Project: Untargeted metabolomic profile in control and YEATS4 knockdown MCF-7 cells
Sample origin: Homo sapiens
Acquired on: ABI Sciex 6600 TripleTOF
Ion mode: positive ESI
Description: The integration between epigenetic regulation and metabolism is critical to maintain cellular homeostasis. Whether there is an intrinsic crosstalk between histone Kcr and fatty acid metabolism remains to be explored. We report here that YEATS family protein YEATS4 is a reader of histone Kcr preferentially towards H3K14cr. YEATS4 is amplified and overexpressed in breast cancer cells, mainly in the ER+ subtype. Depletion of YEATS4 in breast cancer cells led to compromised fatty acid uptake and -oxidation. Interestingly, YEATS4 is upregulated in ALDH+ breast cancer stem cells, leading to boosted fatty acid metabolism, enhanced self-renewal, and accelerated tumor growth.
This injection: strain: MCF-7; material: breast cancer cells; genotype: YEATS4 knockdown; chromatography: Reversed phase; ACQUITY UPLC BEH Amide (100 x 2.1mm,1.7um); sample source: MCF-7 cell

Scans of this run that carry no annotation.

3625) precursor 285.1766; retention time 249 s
strong (>30%): 152.063 153.065
medium (5-30%): 149.027
weak (<5%): 57.031 73.029 86.100 98.051 98.977 108.037 110.045 112.007 114.959 118.040 124.981 126.070 133.052 135.034 136.040 137.055 138.090 140.915 154.073 158.966 170.056 172.089 173.039 214.964 279.108

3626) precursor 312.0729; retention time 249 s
strong (>30%): 170.052 198.980
medium (5-30%): 56.965 72.964 81.995 98.979 108.015 109.968 124.051 132.081 136.012 138.092 140.048 142.055 152.060 153.066 170.804 182.991 188.068 189.091 190.052 206.809 216.034 223.228 230.083 236.043 239.160 252.061

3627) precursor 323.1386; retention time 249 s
strong (>30%): 240.998
medium (5-30%): 98.979 170.057 188.068 204.033 259.005
weak (<5%): 55.018 56.963 87.927 100.050 136.091 140.036 150.966 175.997 178.020 179.015 190.019 191.009 205.040 210.053 220.002 222.018 231.143 241.146 249.287 270.082 282.041 312.066

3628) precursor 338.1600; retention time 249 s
strong (>30%): 56.965 67.982 144.068 187.048 204.037
medium (5-30%): 47.937 77.039 86.101 91.058 99.902 105.072 147.018 158.088 158.987 176.038 182.095 184.006 186.027 189.019 204.990 210.004 212.039 222.045 236.955 240.989 248.127 258.058 265.228

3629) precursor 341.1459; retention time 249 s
strong (>30%): 214.961
medium (5-30%): 53.007 59.065 76.931 98.976 112.976 127.993 154.940 172.947 185.079 187.007 193.996 196.947 198.972 210.092 225.020 232.980 241.992 256.969 257.799 257.930 258.967 264.092 268.009 277.146 279.143 282.216 289.070

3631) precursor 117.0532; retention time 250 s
strong (>30%): 102.032
medium (5-30%): 43.031 46.998 49.002 54.037 73.997 89.019 117.057
weak (<5%): 42.036 44.014 44.981 50.949 57.933 58.067 59.052 59.924 62.008 71.943 73.032 76.028 78.875 82.878 85.003 87.975 88.906 90.051 91.020 92.940

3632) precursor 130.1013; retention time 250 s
strong (>30%): 70.069
weak (<5%): 41.040 43.055 103.055

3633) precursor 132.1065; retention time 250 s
strong (>30%): 41.040 43.055 44.051
medium (5-30%): 86.098
weak (<5%): 69.074

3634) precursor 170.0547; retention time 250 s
strong (>30%): 86.100
medium (5-30%): 41.039 42.033 43.057 44.052 56.967 58.034 59.064 68.052 70.069 71.947 73.066 79.057 81.003 83.061 85.079 87.935 92.052 93.064 96.074 97.045 108.015 115.054 121.073 124.091 128.019 153.054 168.095

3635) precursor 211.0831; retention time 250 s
strong (>30%): 56.966
medium (5-30%): 46.036 62.083 68.029 70.068 73.901 77.025 81.037 81.998 83.974 84.964 95.064 96.085 97.000 98.966 100.991 108.018 110.062 112.922 117.064 122.032 124.049 125.040 126.029 128.992 140.043 170.056 194.078

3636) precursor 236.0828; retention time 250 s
strong (>30%): 86.097 124.063 154.075
medium (5-30%): 42.995 56.965 66.021 68.966 81.012 82.010 82.991 92.042 98.963 108.014 110.084 127.128 130.139 131.087 134.075 136.114 139.002 142.126 147.060 149.020 158.865 169.000 170.050 172.131 174.119

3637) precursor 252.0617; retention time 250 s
strong (>30%): 56.965 108.012 124.043 170.057
medium (5-30%): 67.985 71.955 72.962 82.000 83.978 84.959 96.985 97.998 99.057 100.995 122.035 126.023 128.994 138.095 140.044 142.066 143.039 152.037 188.062 189.087 190.064 217.081 234.168 235.092

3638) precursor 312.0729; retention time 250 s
strong (>30%): 170.056
medium (5-30%): 56.965 98.976 124.048 140.039 188.068 198.978 230.081 252.070
weak (<5%): 59.064 72.958 86.100 108.020 113.029 121.107 121.866 122.023 124.883 132.102 142.027 152.049 153.028 158.156 164.069 181.799 182.982 210.020 236.058

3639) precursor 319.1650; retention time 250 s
strong (>30%): 56.964 61.900 74.071 86.100 87.031 98.976 120.085 124.045 130.069 132.107 142.091 153.032 155.066 170.059 173.002 176.073 187.030 188.062 189.031 192.911 197.050 198.982 199.952 205.056 214.964 217.037 221.018 301.158

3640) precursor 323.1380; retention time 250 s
strong (>30%): 98.976 240.998
medium (5-30%): 177.022 204.013 210.047 251.092 259.003 264.028 279.105
weak (<5%): 58.064 71.931 78.992 85.061 86.101 110.078 120.085 148.965 163.041 168.077 173.086 176.010 180.982 187.184 187.869 190.012 191.020 200.870 205.050

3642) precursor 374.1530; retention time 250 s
strong (>30%): 243.055
medium (5-30%): 47.921 86.096 91.124 117.078 132.088 152.068 156.016 170.054 171.004 195.021 196.953 200.002 200.993 206.887 209.941 214.966 218.113 226.107 227.074 229.029 239.015 240.022 244.034 245.011 256.969 354.115 359.680

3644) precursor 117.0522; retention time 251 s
strong (>30%): 102.030
medium (5-30%): 42.038 43.031 44.979 45.960 47.001 48.033 48.980 52.948 54.038 56.943 58.068 59.074 59.989 60.915 62.007 71.952 73.994 76.023 78.083 83.900 85.000 87.107 88.039 89.022 90.056 90.976 93.905

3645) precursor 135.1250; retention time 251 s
strong (>30%): 44.049 45.057 46.075 89.116
medium (5-30%): 40.029 41.037 42.048 43.052
weak (<5%): 43.922 44.927 48.997 52.016 55.018 57.068 58.915 64.076 67.986 68.090 69.029 69.916 70.962 72.092 72.946 77.042 91.057 94.128 100.872 102.031

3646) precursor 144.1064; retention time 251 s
strong (>30%): 58.978 84.083 85.092 102.972 144.105
medium (5-30%): 42.035 43.055 44.052 56.051 57.056 60.961 62.069 62.973 64.010 64.937 70.071 74.066 75.947 81.071 89.120 91.055 98.094 102.058 113.881 115.060 117.067 123.034 127.063

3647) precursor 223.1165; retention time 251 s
strong (>30%): 91.055 98.980 119.051 123.046 136.079
medium (5-30%): 42.035 59.063 82.997 95.052 99.982 103.056 107.052 121.068 147.045 160.081 165.058
weak (<5%): 71.954 77.041 105.046 111.006 141.039 149.023 177.104 223.116

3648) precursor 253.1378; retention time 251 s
strong (>30%): 56.967 97.002 98.978 99.982 119.052 123.046 124.048 125.051 136.079 170.056 171.061 190.037 236.099
medium (5-30%): 45.033 59.061 72.959 83.032 84.964 89.039 91.054 103.039 108.014 109.854 111.018 126.029 128.987 137.080 140.039

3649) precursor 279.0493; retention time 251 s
strong (>30%): 149.028
medium (5-30%): 57.069 98.978 136.078 201.057
weak (<5%): 110.977 116.078 121.037 159.003 171.006

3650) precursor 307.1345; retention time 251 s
strong (>30%): 122.075 144.051 164.087
medium (5-30%): 98.978 149.028 174.045 175.049 225.014
weak (<5%): 57.076 81.046 83.979 120.085 158.088 170.997 204.043 214.963 279.103

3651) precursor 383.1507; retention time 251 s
strong (>30%): 86.098 122.075 164.094 173.957 251.990 270.065 301.165 323.138 383.151
medium (5-30%): 120.079 128.922 142.097 144.052 150.051 172.951 175.051 180.985 210.047 226.875 240.987 250.028 251.047 254.073 269.022 281.093 286.248 325.112 330.128

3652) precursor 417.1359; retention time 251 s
strong (>30%): 252.001 355.044 357.120
medium (5-30%): 171.904 173.108 212.039 214.957 218.944 226.021 246.051 247.057 251.111 257.959 270.063 283.000 286.039 286.191 287.000 290.022 304.052 314.060 315.889 316.061 322.992 323.093 325.066 326.073 335.139

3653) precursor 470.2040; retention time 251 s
strong (>30%): 328.056 357.110 368.980 410.074 470.198
medium (5-30%): 40.004 132.112 187.009 215.943 232.937 237.054 252.063 256.967 288.172 294.073 296.956 298.122 314.968 316.011 339.084 346.055 354.117 356.971 360.061 376.024 382.128 388.681 426.100

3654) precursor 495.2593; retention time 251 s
strong (>30%): 495.256
medium (5-30%): 120.088 136.016 158.092 167.089 175.123 190.101 211.034 274.988 286.885 304.099 305.185 319.875 322.207 328.045 337.696 364.069 373.094 374.921 375.068 391.103 391.926 392.709 413.134 433.125 435.114 454.090 470.210

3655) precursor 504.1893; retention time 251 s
strong (>30%): 504.188
medium (5-30%): 357.088 362.029 391.106 495.281
weak (<5%): 87.917 106.046 121.933 182.163 210.028 218.996 256.971 271.089 305.185 329.036 339.162 345.029 352.242 367.655 373.119 383.046 384.012 400.098 401.128 403.115 426.831 444.036 454.245

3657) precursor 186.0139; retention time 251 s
strong (>30%): 56.966 68.051 84.997 103.006 103.973 113.007
medium (5-30%): 44.905 58.978 61.894 66.967 71.907 72.959 77.926 80.106 81.036 82.031 84.003 93.063 96.993 98.066 99.967 106.960 109.066 112.013 114.055 120.980 126.032 167.905

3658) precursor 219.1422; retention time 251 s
strong (>30%): 98.978
medium (5-30%): 60.048 69.070 72.083 86.097 113.001 128.049
weak (<5%): 42.034 44.042 54.985 71.953 84.999 96.086 100.975 102.959 113.995 118.070 131.056 132.081 139.103 141.017 145.081 146.066 154.936 157.083 158.931 189.148 200.117

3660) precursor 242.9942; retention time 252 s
strong (>30%): 104.110
medium (5-30%): 98.976
weak (<5%): 60.082

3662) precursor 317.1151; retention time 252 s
strong (>30%): 98.980 113.990 142.020 147.089 158.019 186.015 256.973
medium (5-30%): 45.979 50.036 56.960 86.101 99.877 119.089 140.041 167.860 170.041 174.013 196.955 199.964 200.945 204.025 214.963 216.001 241.788 245.088 265.132 269.984 282.872

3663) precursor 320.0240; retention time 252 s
strong (>30%): 98.977
medium (5-30%): 74.933 81.996 84.052 86.098 97.000 110.980 113.990 120.084 130.932 140.009 143.951 154.941 157.982 159.001 159.202 167.938 171.012 181.953 186.009 204.047 206.031 207.047 210.008 221.106 223.972 232.783 302.007

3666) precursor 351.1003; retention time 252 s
strong (>30%): 113.989 158.021 186.009 204.045 222.051 256.976
medium (5-30%): 85.988 98.978 120.084 142.029 145.076 147.002 159.001 163.975 171.048 176.053 231.066 234.028 238.155 239.210 240.013 242.825 245.057 247.008 279.079 289.075 291.038 312.009

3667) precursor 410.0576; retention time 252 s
strong (>30%): 328.048
medium (5-30%): 204.039 214.963 238.001 252.059 369.125 410.054
weak (<5%): 56.954 67.985 68.089 86.111 98.978 111.048 120.084 132.104 158.998 170.050 170.997 174.037 186.017 210.923 227.973 228.907 230.081 256.012 256.964 270.067 346.061

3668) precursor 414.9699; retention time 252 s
strong (>30%): 256.973
medium (5-30%): 77.052 98.980 169.142 183.149 185.100 197.042 204.035 214.957 235.098 239.984 241.972 243.042 245.020 256.048 270.061 274.967 278.111 283.038 283.991 289.075 303.962 311.032 312.064 313.065 314.083 328.045 357.123

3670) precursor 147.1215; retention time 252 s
strong (>30%): 84.083
medium (5-30%): 41.978 44.019 45.036 56.051 57.055 58.069 60.084 64.928 69.075 70.937 71.956 86.095 87.909 88.045 91.053 96.953 102.936 104.049 106.869 107.078 108.036 110.086 110.977 113.001 116.058 119.071 130.044

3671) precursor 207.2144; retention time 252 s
strong (>30%): 104.109
medium (5-30%): 60.081

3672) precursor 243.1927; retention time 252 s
strong (>30%): 104.110
weak (<5%): 60.081

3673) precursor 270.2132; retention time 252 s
strong (>30%): 104.110
weak (<5%): 60.081

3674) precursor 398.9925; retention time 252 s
strong (>30%): 104.107 286.037
medium (5-30%): 60.085 111.043 120.087 170.052 184.951 254.078 256.035 256.974 268.032 270.047 297.159 298.059 304.060 313.137 339.108 342.049 358.067 372.449
weak (<5%): 81.023 154.917 172.949 181.027 183.991 194.029 208.033 210.047

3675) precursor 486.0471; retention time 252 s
strong (>30%): 120.082 270.042 286.046 327.069 328.051 337.074 346.064 355.070 360.138 373.081 384.958 399.132 414.134 432.158
medium (5-30%): 140.038 152.971 191.164 193.169 199.190 214.953 229.889 233.755 256.956 262.106 277.186 283.042 292.863 312.928

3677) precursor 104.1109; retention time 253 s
strong (>30%): 44.051 45.037 58.067 60.082
medium (5-30%): 59.075 104.110

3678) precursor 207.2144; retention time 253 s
strong (>30%): 104.110
medium (5-30%): 58.067 60.082

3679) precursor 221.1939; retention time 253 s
strong (>30%): 104.110
weak (<5%): 60.082

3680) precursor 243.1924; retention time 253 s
strong (>30%): 104.110
weak (<5%): 60.081

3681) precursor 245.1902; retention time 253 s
strong (>30%): 104.110
weak (<5%): 60.082

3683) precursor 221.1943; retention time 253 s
strong (>30%): 104.112
weak (<5%): 60.084

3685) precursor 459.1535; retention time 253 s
strong (>30%): 399.124
medium (5-30%): 136.079 140.072 155.076 163.017 270.035 285.174 285.989 301.155 310.093 311.084 312.079 315.270 315.931 316.949 319.167 320.854 323.821 326.187 328.068 329.791 331.923 333.289 334.401 337.118 358.061 417.157 448.052

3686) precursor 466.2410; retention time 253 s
strong (>30%): 335.134
medium (5-30%): 204.045 399.132
weak (<5%): 58.081 81.884 104.120 132.110 140.064 144.138 147.014 173.861 176.073 178.844 201.039 222.062 243.051 301.158 317.124 318.063 319.104 320.132 324.241 355.696 362.109 363.365 365.092 365.374 371.099

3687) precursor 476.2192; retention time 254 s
strong (>30%): 176.071 285.174 476.218
medium (5-30%): 104.109 214.103 303.195 335.144 375.073 391.098 417.143 440.233
weak (<5%): 141.019 157.949 163.109 181.088 192.041 194.797 221.074 226.900 239.171 244.970 252.782 267.161 314.061 315.127 320.124 320.854 323.022
